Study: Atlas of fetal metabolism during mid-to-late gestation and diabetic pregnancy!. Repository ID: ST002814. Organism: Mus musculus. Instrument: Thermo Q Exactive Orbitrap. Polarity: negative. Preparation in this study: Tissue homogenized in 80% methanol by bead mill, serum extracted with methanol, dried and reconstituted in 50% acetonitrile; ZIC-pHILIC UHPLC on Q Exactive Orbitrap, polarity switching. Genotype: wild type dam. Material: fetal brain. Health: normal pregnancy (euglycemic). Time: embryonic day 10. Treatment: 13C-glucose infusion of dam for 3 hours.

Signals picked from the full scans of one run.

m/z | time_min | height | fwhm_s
791.7376 | 16.59 | 2.2e5 | 33
131.9664 | 16.59 | 2.1e5 | 32
270.9783 | 16.59 | 2.1e5 | 29
758.7506 | 16.59 | 2.0e5 | 22
228.8844 | 16.59 | 2.0e5 | 16
228.9158 | 16.59 | 2.0e5 | 22
188.9753 | 16.59 | 2.0e5 | 26
122.9602 | 16.59 | 1.9e5 | 36
188.9025 | 16.59 | 1.8e5 | 29
141.0216 | 16.59 | 1.8e5 | 32
202.9514 | 16.59 | 1.8e5 | 19
401.0801 | 16.59 | 1.7e5 | 22
321.9138 | 16.59 | 1.7e5 | 29
696.7745 | 16.59 | 1.6e5 | 36
560.3143 | 16.59 | 1.6e5 | 13
643.7946 | 16.59 | 1.5e5 | 26
228.9802 | 16.59 | 1.5e5 | 23
707.7674 | 16.59 | 1.5e5 | 33
400.6598 | 16.59 | 1.4e5 | 13
376.9054 | 16.59 | 1.4e5 | 26
163.9928 | 16.59 | 1.4e5 | 29
109.9845 | 16.59 | 1.4e5 | 16
100.9982 | 16.59 | 1.4e5 | 26
188.9199 | 16.59 | 1.3e5 | 23
286.9242 | 16.59 | 1.2e5 | 19
122.9559 | 16.59 | 1.2e5 | 39
227.9472 | 16.59 | 1.2e5 | 16
780.7589 | 16.59 | 1.1e5 | 19
139.9926 | 16.59 | 1.1e5 | 16
495.8390 | 16.59 | 1.1e5 | 19
290.9317 | 16.59 | 1.1e5 | 22
666.2786 | 16.59 | 1.1e5 | 33
621.8129 | 16.59 | 1.1e5 | 23
580.3104 | 16.59 | 1.0e5 | 23
91.6375 | 16.59 | 1.0e5 | 19
83.7240 | 16.59 | 1.0e5 | 22
686.2748 | 16.59 | 9.7e4 | 26
158.9427 | 16.59 | 8.8e4 | 36
269.9577 | 16.59 | 8.8e4 | 19
652.8128 | 16.59 | 8.4e4 | 23
438.8644 | 16.59 | 8.2e4 | 26
172.0189 | 16.59 | 8.1e4 | 22
873.3762 | 16.59 | 8.0e4 | 23
100.2172 | 16.59 | 7.7e4 | 19
171.9836 | 16.59 | 7.0e4 | 16
264.9076 | 16.59 | 6.7e4 | 29
555.8233 | 16.59 | 6.6e4 | 19
91.6362 | 16.59 | 6.6e4 | 19
366.8831 | 16.59 | 6.5e4 | 26
96.0076 | 16.59 | 5.5e4 | 23
166.9798 | 16.64 | 2.5e5 | 29
334.9623 | 16.64 | 2.2e5 | 26
162.9045 | 16.64 | 2.2e5 | 23
162.9814 | 16.64 | 2.1e5 | 29
334.7353 | 16.64 | 2.0e5 | 16
310.9344 | 16.64 | 1.9e5 | 29
601.8036 | 16.64 | 1.9e5 | 26
143.0311 | 16.64 | 1.9e5 | 32
334.9166 | 16.64 | 1.7e5 | 22
206.8713 | 16.64 | 1.7e5 | 29
334.8330 | 16.64 | 1.4e5 | 26
296.9182 | 16.64 | 1.3e5 | 22
99.0412 | 16.64 | 1.3e5 | 32
199.9543 | 16.64 | 1.3e5 | 19
205.0058 | 16.64 | 1.2e5 | 26
162.9379 | 16.64 | 1.2e5 | 16
166.9502 | 16.64 | 1.2e5 | 36
674.7950 | 16.64 | 1.2e5 | 23
431.8670 | 16.64 | 1.1e5 | 22
465.8546 | 16.64 | 1.1e5 | 19
184.9414 | 16.64 | 1.1e5 | 23
143.9901 | 16.64 | 1.0e5 | 22
73.7258 | 16.64 | 9.9e4 | 22
655.2866 | 16.64 | 9.8e4 | 23
248.9959 | 16.64 | 9.6e4 | 32
864.7136 | 16.64 | 9.6e4 | 16
402.8830 | 16.64 | 9.4e4 | 19
158.9873 | 16.64 | 8.8e4 | 16
468.8537 | 16.64 | 8.4e4 | 26
255.9419 | 16.64 | 7.8e4 | 22
537.8307 | 16.64 | 7.3e4 | 23
160.9635 | 16.64 | 7.1e4 | 66
261.9173 | 16.64 | 6.9e4 | 19
250.9391 | 16.69 | 2.7e5 | 29
81.9896 | 16.69 | 2.3e5 | 32
122.9849 | 16.69 | 2.2e5 | 29
183.0239 | 16.69 | 2.0e5 | 32
166.9634 | 16.69 | 1.9e5 | 29
188.9730 | 16.69 | 1.8e5 | 23
184.9941 | 16.69 | 1.8e5 | 29
613.2967 | 16.69 | 1.6e5 | 23
362.8903 | 16.69 | 1.6e5 | 19
228.9779 | 16.69 | 1.6e5 | 19
166.9307 | 16.69 | 1.6e5 | 29
294.7647 | 16.69 | 1.4e5 | 29
246.9289 | 16.69 | 1.2e5 | 39
372.8916 | 16.69 | 1.1e5 | 32
162.9661 | 16.69 | 1.1e5 | 23
122.9752 | 16.69 | 1.1e5 | 36
122.9777 | 16.69 | 9.1e4 | 36
99.0049 | 16.69 | 8.5e4 | 29
228.9495 | 16.69 | 8.3e4 | 19
180.9249 | 16.69 | 8.1e4 | 29
125.9795 | 16.69 | 8.0e4 | 29
211.9517 | 16.69 | 7.2e4 | 19
312.9735 | 16.69 | 6.8e4 | 19
149.9770 | 16.69 | 6.4e4 | 42
215.9493 | 16.69 | 6.1e4 | 23
166.8979 | 16.75 | 2.6e5 | 29
946.6613 | 16.75 | 1.9e5 | 16
461.8358 | 16.75 | 1.9e5 | 13
184.8991 | 16.75 | 1.7e5 | 32
567.7994 | 16.75 | 1.6e5 | 13
587.7953 | 16.75 | 1.4e5 | 16
144.9272 | 16.75 | 9.0e4 | 39
100.9898 | 16.75 | 5.9e4 | 42
114.9999 | 16.75 | 5.9e4 | 52
302.8898 | 16.80 | 2.1e5 | 16
620.7815 | 16.80 | 1.5e5 | 13
356.3736 | 16.80 | 1.5e5 | 13
606.7868 | 16.80 | 1.4e5 | 20
668.7610 | 16.80 | 1.3e5 | 13
162.9020 | 16.80 | 1.1e5 | 39
524.8038 | 16.80 | 8.6e4 | 16
465.8331 | 16.80 | 8.5e4 | 13
415.8564 | 16.80 | 6.1e4 | 13
359.8696 | 16.86 | 2.5e5 | 20
578.7712 | 16.86 | 2.4e5 | 16
456.8574 | 16.86 | 2.1e5 | 20
856.6708 | 16.86 | 1.9e5 | 20
750.7063 | 16.86 | 1.8e5 | 13
309.8926 | 16.86 | 1.3e5 | 16
244.9465 | 16.86 | 8.5e4 | 16
224.9209 | 16.86 | 6.0e4 | 27
318.9214 | 16.86 | 5.2e4 | 20
244.8054 | 16.86 | 5.2e4 | 20
371.8457 | 16.91 | 2.5e5 | 17
660.7165 | 16.91 | 2.2e5 | 17
269.9005 | 16.91 | 1.6e5 | 20
212.9570 | 16.91 | 1.6e5 | 34
391.8414 | 16.91 | 1.2e5 | 13
375.8435 | 16.91 | 1.1e5 | 20
872.6443 | 16.91 | 1.1e5 | 10
203.9282 | 16.91 | 1.0e5 | 20
138.9339 | 16.91 | 1.0e5 | 10
766.6806 | 16.91 | 1.0e5 | 17
189.9313 | 16.91 | 6.2e4 | 27
180.9310 | 16.91 | 5.9e4 | 17
286.9158 | 16.91 | 4.6e4 | 20
272.9004 | 16.91 | 4.4e4 | 30
532.7705 | 16.97 | 2.5e5 | 27
344.8612 | 16.97 | 2.0e5 | 23
116.9912 | 16.97 | 1.5e5 | 41
472.8322 | 16.97 | 1.4e5 | 23
309.8719 | 16.97 | 1.3e5 | 23
138.9828 | 16.97 | 1.2e5 | 34
594.7450 | 16.97 | 1.1e5 | 23
379.8327 | 16.97 | 1.0e5 | 27
490.7789 | 16.97 | 7.5e4 | 23
782.6548 | 16.97 | 7.1e4 | 34
182.9949 | 16.97 | 6.7e4 | 41
181.9461 | 16.97 | 6.5e4 | 23
244.8022 | 16.97 | 6.4e4 | 27
180.9509 | 16.97 | 6.0e4 | 34
493.7837 | 16.97 | 5.7e4 | 38
325.8667 | 16.97 | 5.7e4 | 20
282.9022 | 16.97 | 5.6e4 | 34
412.8310 | 16.97 | 5.4e4 | 17
441.8010 | 16.97 | 5.2e4 | 34
391.8175 | 16.97 | 4.5e4 | 31
204.8920 | 16.97 | 4.4e4 | 27
72.9845 | 16.97 | 4.3e4 | 34
488.7807 | 17.02 | 2.7e5 | 23
244.9307 | 17.02 | 2.6e5 | 30
238.8970 | 17.02 | 2.6e5 | 23
269.8795 | 17.02 | 2.3e5 | 23
204.8337 | 17.02 | 1.9e5 | 23
548.7445 | 17.02 | 1.8e5 | 20
116.9719 | 17.02 | 1.7e5 | 34
570.7264 | 17.02 | 1.6e5 | 20
158.9489 | 17.02 | 1.6e5 | 30
488.8067 | 17.02 | 1.4e5 | 23
116.9538 | 17.02 | 1.2e5 | 23
382.8426 | 17.02 | 1.2e5 | 20
141.9723 | 17.02 | 1.2e5 | 30
504.7546 | 17.02 | 1.1e5 | 23
440.8014 | 17.02 | 1.1e5 | 44
97.9824 | 17.02 | 1.1e5 | 27
556.7506 | 17.02 | 8.6e4 | 23
428.8046 | 17.02 | 8.2e4 | 20
406.8227 | 17.02 | 7.7e4 | 20
798.6288 | 17.02 | 7.2e4 | 30
285.8743 | 17.02 | 6.8e4 | 20
550.7426 | 17.02 | 6.7e4 | 17
904.5925 | 17.02 | 6.4e4 | 38
98.9472 | 17.02 | 5.4e4 | 20
160.9701 | 17.02 | 5.3e4 | 27
654.7089 | 17.02 | 5.3e4 | 20
204.9255 | 17.02 | 5.0e4 | 17
116.9494 | 17.02 | 4.8e4 | 23
100.9633 | 17.02 | 4.0e4 | 23
180.9873 | 17.02 | 4.0e4 | 31
626.6927 | 17.02 | 3.7e4 | 13
220.9437 | 17.02 | 3.4e4 | 17
156.9122 | 17.08 | 2.6e5 | 23
298.8609 | 17.08 | 2.4e5 | 20
278.8511 | 17.08 | 2.3e5 | 20
398.7907 | 17.08 | 2.3e5 | 20
442.7808 | 17.08 | 1.9e5 | 20
420.7989 | 17.08 | 1.8e5 | 13
322.8406 | 17.08 | 1.8e5 | 20
384.8148 | 17.08 | 1.7e5 | 20
172.9247 | 17.08 | 1.6e5 | 23
336.8167 | 17.08 | 1.5e5 | 17
203.9072 | 17.08 | 1.4e5 | 20
163.9355 | 17.08 | 1.4e5 | 30
254.8710 | 17.08 | 1.3e5 | 20
115.9742 | 17.08 | 1.2e5 | 30
366.8678 | 17.08 | 1.1e5 | 23
292.8270 | 17.08 | 1.1e5 | 17
466.7602 | 17.08 | 1.1e5 | 17
360.8353 | 17.08 | 1.1e5 | 20
262.9029 | 17.08 | 1.0e5 | 23
285.8534 | 17.08 | 9.6e4 | 20
480.7362 | 17.08 | 9.5e4 | 17
284.8851 | 17.08 | 9.2e4 | 23
218.9129 | 17.08 | 9.0e4 | 20
676.6902 | 17.08 | 8.9e4 | 38
138.9237 | 17.08 | 8.4e4 | 30
138.9851 | 17.08 | 8.1e4 | 17
360.7965 | 17.08 | 8.1e4 | 17
504.7808 | 17.08 | 7.9e4 | 17
177.9303 | 17.08 | 7.1e4 | 17
564.7184 | 17.08 | 6.6e4 | 17
242.8943 | 17.08 | 6.5e4 | 20
586.6999 | 17.08 | 6.4e4 | 17
182.9386 | 17.08 | 6.3e4 | 38
159.0052 | 17.08 | 6.2e4 | 23
526.7623 | 17.08 | 6.0e4 | 17
182.9976 | 17.08 | 6.0e4 | 27
510.7880 | 17.08 | 5.9e4 | 20
422.7971 | 17.08 | 5.5e4 | 14
300.8588 | 17.08 | 5.2e4 | 14
182.9235 | 17.08 | 5.0e4 | 17
338.8148 | 17.08 | 4.6e4 | 14
506.7527 | 17.08 | 4.2e4 | 14
670.6823 | 17.08 | 3.9e4 | 17
97.9636 | 17.08 | 3.9e4 | 17
159.9640 | 17.08 | 3.7e4 | 27
497.7818 | 17.08 | 3.5e4 | 17
138.9179 | 17.08 | 3.4e4 | 23
146.9849 | 17.13 | 2.5e5 | 37
116.9440 | 17.13 | 1.6e5 | 23
106.9924 | 17.13 | 1.4e5 | 31
116.9739 | 17.13 | 1.2e5 | 20
138.9345 | 17.13 | 1.1e5 | 27
182.8968 | 17.13 | 1.1e5 | 79
138.9217 | 17.13 | 1.1e5 | 27
116.9930 | 17.13 | 1.0e5 | 17
204.8818 | 17.13 | 1.0e5 | 30
216.9302 | 17.13 | 1.0e5 | 31
182.9373 | 17.13 | 9.3e4 | 70
125.0029 | 17.13 | 8.2e4 | 34
182.9031 | 17.13 | 5.5e4 | 31
160.9263 | 17.13 | 4.9e4 | 23
224.8827 | 17.13 | 4.6e4 | 14
220.8517 | 17.13 | 4.5e4 | 17
572.7241 | 17.13 | 4.4e4 | 20
119.0003 | 17.13 | 3.9e4 | 23
509.7566 | 17.13 | 2.5e4 | 31
72.9616 | 17.19 | 4.4e4 | 23
184.8931 | 17.19 | 3.3e4 | 59
116.9658 | 17.25 | 3.2e4 | 17
174.9169 | 17.25 | 2.7e4 | 21
700.7078 | 17.25 | 2.1e4 | 21
100.9810 | 17.30 | 7.0e4 | 17
607.7342 | 17.30 | 3.4e4 | 17
477.8096 | 17.30 | 3.0e4 | 14
184.9869 | 17.30 | 2.8e4 | 42
156.9071 | 17.30 | 2.6e4 | 75
387.8199 | 17.30 | 2.6e4 | 24
182.9912 | 17.36 | 6.4e4 | 48
355.8721 | 17.36 | 5.1e4 | 14
408.8537 | 17.36 | 3.7e4 | 17
994.5839 | 17.36 | 3.0e4 | 17
591.7601 | 17.36 | 3.0e4 | 17
182.9506 | 17.36 | 2.2e4 | 32
372.8451 | 17.36 | 1.9e4 | 14
182.9045 | 17.36 | 1.8e4 | 18
399.8289 | 17.42 | 2.8e4 | 17
184.9898 | 17.54 | 1.7e4 | 22
348.8738 | 17.54 | 1.3e4 | 58
182.9358 | 17.60 | 8.3e4 | 72
686.6570 | 17.60 | 2.5e4 | 14
708.6390 | 17.60 | 2.3e4 | 14
830.5776 | 17.60 | 2.2e4 | 14
506.7507 | 17.60 | 2.1e4 | 25
437.7927 | 17.60 | 1.9e4 | 25
846.5495 | 17.60 | 1.2e4 | 18
404.8401 | 17.60 | 1.2e4 | 29
398.7910 | 17.65 | 1.2e5 | 29
442.7820 | 17.65 | 7.6e4 | 25
564.7199 | 17.65 | 4.9e4 | 25
504.7814 | 17.65 | 3.8e4 | 21
400.7890 | 17.65 | 3.1e4 | 25
542.7370 | 17.65 | 2.9e4 | 18
602.6743 | 17.65 | 2.8e4 | 25
520.7280 | 17.65 | 2.6e4 | 25
648.7012 | 17.65 | 2.5e4 | 22
444.7796 | 17.65 | 2.4e4 | 18
566.7168 | 17.65 | 2.2e4 | 18
626.7186 | 17.65 | 2.0e4 | 18
664.6751 | 17.65 | 2.0e4 | 21
94.9689 | 17.65 | 1.8e4 | 25
161.9435 | 17.65 | 1.4e4 | 22
160.9723 | 17.65 | 1.3e4 | 18
486.7862 | 17.65 | 1.2e4 | 29
358.7987 | 17.72 | 1.6e5 | 25
480.7364 | 17.72 | 9.9e4 | 21
420.7994 | 17.72 | 8.7e4 | 25
458.7558 | 17.72 | 4.5e4 | 21
482.7343 | 17.72 | 3.6e4 | 21
580.6932 | 17.72 | 3.4e4 | 21
520.7559 | 17.72 | 3.1e4 | 18
422.7968 | 17.72 | 2.4e4 | 22
184.9515 | 17.72 | 2.0e4 | 64
460.7534 | 17.72 | 1.8e4 | 18
117.9534 | 17.72 | 1.8e4 | 18
642.6929 | 17.72 | 1.7e4 | 21
300.8590 | 17.72 | 1.6e4 | 15
416.7632 | 17.72 | 1.5e4 | 15
420.8141 | 17.72 | 1.5e4 | 25
453.7676 | 17.72 | 1.4e4 | 18
522.7531 | 17.72 | 1.3e4 | 15
445.7810 | 17.72 | 1.2e4 | 25
158.1174 | 17.72 | 9.4e3 | 385
336.8168 | 17.78 | 1.1e5 | 22
292.8272 | 17.78 | 5.7e4 | 22
414.7650 | 17.78 | 5.0e4 | 25
436.7730 | 17.78 | 4.1e4 | 18
496.7104 | 17.78 | 3.8e4 | 18
374.7726 | 17.78 | 3.5e4 | 22
338.8145 | 17.78 | 3.2e4 | 22
298.8761 | 17.78 | 3.2e4 | 32
398.8165 | 17.78 | 2.7e4 | 15
314.8503 | 17.78 | 1.6e4 | 18
294.8252 | 17.78 | 1.6e4 | 15
502.7598 | 17.78 | 1.3e4 | 15
604.7367 | 17.78 | 1.1e4 | 18
182.8968 | 17.84 | 8.2e4 | 14
254.8623 | 17.84 | 3.4e4 | 29
232.9044 | 17.84 | 2.7e4 | 32
482.7614 | 17.84 | 2.2e4 | 25
380.8218 | 17.84 | 1.9e4 | 25
454.7883 | 17.84 | 1.2e4 | 25
294.8509 | 17.84 | 1.2e4 | 14
340.8291 | 17.84 | 1.1e4 | 18
278.8768 | 17.90 | 4.3e4 | 25
376.7996 | 17.90 | 2.5e4 | 25
320.8336 | 17.90 | 2.2e4 | 29
256.8631 | 17.90 | 2.2e4 | 25
182.9796 | 17.90 | 2.1e4 | 97
266.0102 | 17.90 | 2.1e4 | 47
324.8553 | 17.90 | 1.6e4 | 29
280.8747 | 17.90 | 1.2e4 | 21
256.8953 | 17.90 | 1.2e4 | 14
158.9362 | 17.90 | 1.1e4 | 29
266.8923 | 17.90 | 1.0e4 | 18
360.8251 | 17.96 | 3.2e4 | 29
222.9098 | 17.96 | 2.7e4 | 25
426.7940 | 17.96 | 2.6e4 | 25
364.8478 | 17.96 | 1.9e4 | 32
466.7879 | 17.96 | 1.7e4 | 36
458.8021 | 17.96 | 1.2e4 | 22
325.1836 | 17.96 | 1.2e4 | 224
190.8908 | 17.96 | 1.1e4 | 18
346.8459 | 17.96 | 9.9e3 | 18
172.9160 | 18.02 | 7.0e4 | 54
156.9383 | 18.02 | 4.8e4 | 57
210.9253 | 18.02 | 3.8e4 | 39
344.8507 | 18.02 | 3.5e4 | 47
250.9182 | 18.02 | 1.8e4 | 54
103.9976 | 18.02 | 1.8e4 | 328
95.0035 | 18.02 | 1.6e4 | 50
450.8142 | 18.02 | 1.6e4 | 29
134.9242 | 18.02 | 1.3e4 | 57
296.8558 | 18.02 | 1.1e4 | 29
192.9148 | 18.02 | 1.1e4 | 39
264.9010 | 18.02 | 9.4e3 | 39
183.0302 | 18.08 | 6.9e4 | 36
238.8884 | 18.08 | 5.9e4 | 43
270.8926 | 18.08 | 3.6e4 | 39
304.8598 | 18.08 | 2.5e4 | 39
410.8217 | 18.08 | 2.3e4 | 33
322.8704 | 18.08 | 1.9e4 | 47
370.8520 | 18.08 | 1.8e4 | 79
184.8957 | 18.08 | 1.6e4 | 29
240.9212 | 18.08 | 1.5e4 | 50
327.9845 | 18.08 | 1.5e4 | 36
280.8818 | 18.08 | 1.3e4 | 47
